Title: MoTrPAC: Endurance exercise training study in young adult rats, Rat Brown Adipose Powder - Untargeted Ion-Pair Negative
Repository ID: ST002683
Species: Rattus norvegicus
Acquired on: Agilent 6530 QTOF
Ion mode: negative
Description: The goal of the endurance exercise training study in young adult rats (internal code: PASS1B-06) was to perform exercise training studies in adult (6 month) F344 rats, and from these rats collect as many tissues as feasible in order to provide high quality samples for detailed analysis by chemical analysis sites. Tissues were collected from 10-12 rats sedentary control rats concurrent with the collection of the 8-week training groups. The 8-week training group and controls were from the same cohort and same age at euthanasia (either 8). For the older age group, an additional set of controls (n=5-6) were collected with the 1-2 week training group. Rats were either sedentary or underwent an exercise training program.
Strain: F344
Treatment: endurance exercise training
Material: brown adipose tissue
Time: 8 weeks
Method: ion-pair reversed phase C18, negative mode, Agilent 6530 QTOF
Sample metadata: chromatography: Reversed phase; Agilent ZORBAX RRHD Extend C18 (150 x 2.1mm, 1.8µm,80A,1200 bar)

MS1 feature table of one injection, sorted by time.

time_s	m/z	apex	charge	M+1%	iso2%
334	385.971	4.4e3	-	-	-
334	422.931	4.3e3	1	41	-
334	241.083	3.5e3	-	-	-
334	414.036	3.1e3	-	-	-
334	576.173	2.7e3	-	-	-
334	442.072	2.6e3	-	-	-
334	443.888	2.2e3	-	-	-
334	865.093	2.2e3	-	-	-
335	517.975	4.3e3	-	-	-
335	558.163	3.9e3	-	-	-
335	469.035	2.8e3	-	-	-
335	214.989	2.7e3	-	-	-
336	232.976	5.3e3	-	-	-
336	465.065	4.0e3	-	-	-
336	362.292	3.0e3	-	-	-
336	146.046	2.7e3	-	-	-
336	502.973	2.2e3	-	-	-
337	479.915	3.0e3	-	-	-
338	342.925	5.7e3	-	-	-
338	317.969	4.3e3	-	-	-
338	270.978	4.0e3	-	-	-
338	288.950	3.8e3	-	-	-
338	202.929	3.3e3	-	-	-
338	444.939	3.2e3	-	-	-
338	598.943	3.1e3	-	-	-
338	518.886	2.8e3	-	-	-
338	575.938	2.8e3	-	-	-
338	321.963	2.8e3	-	-	-
338	339.920	2.7e3	-	-	-
338	345.961	2.2e3	-	-	-
338	427.963	2.2e3	-	-	-
339	363.974	1.0e4	1	14	-
339	303.953	9.3e3	1	24	14
339	132.924	8.9e3	-	-	-
339	399.939	7.0e3	1	23	-
339	365.036	6.8e3	-	-	-
339	424.927	6.1e3	-	-	-
339	481.948	5.3e3	-	-	-
339	115.921	4.7e3	-	-	-
339	402.947	4.6e3	-	-	-
339	234.982	4.5e3	-	-	-
339	286.950	3.7e3	-	-	-
339	330.999	3.6e3	-	-	-
339	444.993	3.6e3	-	-	-
339	451.009	3.4e3	-	-	-
339	580.971	3.0e3	-	-	-
339	404.941	2.9e3	-	-	-
339	466.975	2.9e3	-	-	-
339	433.962	2.9e3	-	-	-
339	344.921	2.8e3	-	-	-
339	273.943	2.7e3	-	-	-
339	239.034	2.3e3	-	-	-
339	324.954	2.3e3	-	-	-
339	287.005	2.3e3	-	-	-
340	369.008	8.2e3	-	-	-
340	175.025	6.7e3	-	-	-
340	384.973	5.4e3	-	-	-
340	308.987	5.2e3	-	-	-
340	499.953	4.6e3	-	-	-
340	191.020	3.9e3	-	-	-
340	528.186	2.9e3	-	-	-
340	677.939	2.7e3	-	-	-
340	87.009	2.2e3	-	-	-
341	111.009	7.2e3	-	-	-
341	145.015	7.1e3	-	-	-
341	324.094	4.2e3	-	-	-
341	85.030	4.1e3	-	-	-
341	447.960	4.1e3	-	-	-
341	593.950	3.7e3	-	-	-
341	181.012	3.4e3	-	-	-
341	251.017	3.4e3	-	-	-
341	526.997	3.2e3	-	-	-
341	413.001	2.7e3	-	-	-
342	366.015	1.1e4	1	30	-
342	689.018	7.0e3	1	42	-
342	523.030	6.6e3	-	-	-
342	57.036	5.6e3	-	-	-
342	189.004	3.4e3	-	-	-
342	552.983	2.7e3	-	-	-
342	1165.351	2.7e3	1	63	-
342	255.011	2.6e3	-	-	-
342	771.018	2.5e3	-	-	-
343	141.017	1.1e4	-	-	-
343	496.026	9.8e3	1	23	40
343	312.095	7.6e3	-	-	-
343	668.100	7.6e3	1	38	-
343	593.031	7.0e3	1	29	-
343	782.095	5.7e3	1	41	-
343	525.044	5.7e3	1	36	-
343	397.032	5.0e3	-	-	-
343	669.017	4.5e3	-	-	-
343	598.097	4.2e3	-	-	-
343	462.033	3.9e3	-	-	-
343	107.037	3.8e3	-	-	-
343	516.007	3.8e3	-	-	-
343	464.033	3.5e3	-	-	-
343	509.033	3.5e3	-	-	-
343	308.990	3.3e3	-	-	-
343	424.080	3.3e3	-	-	-
343	352.981	2.9e3	-	-	-
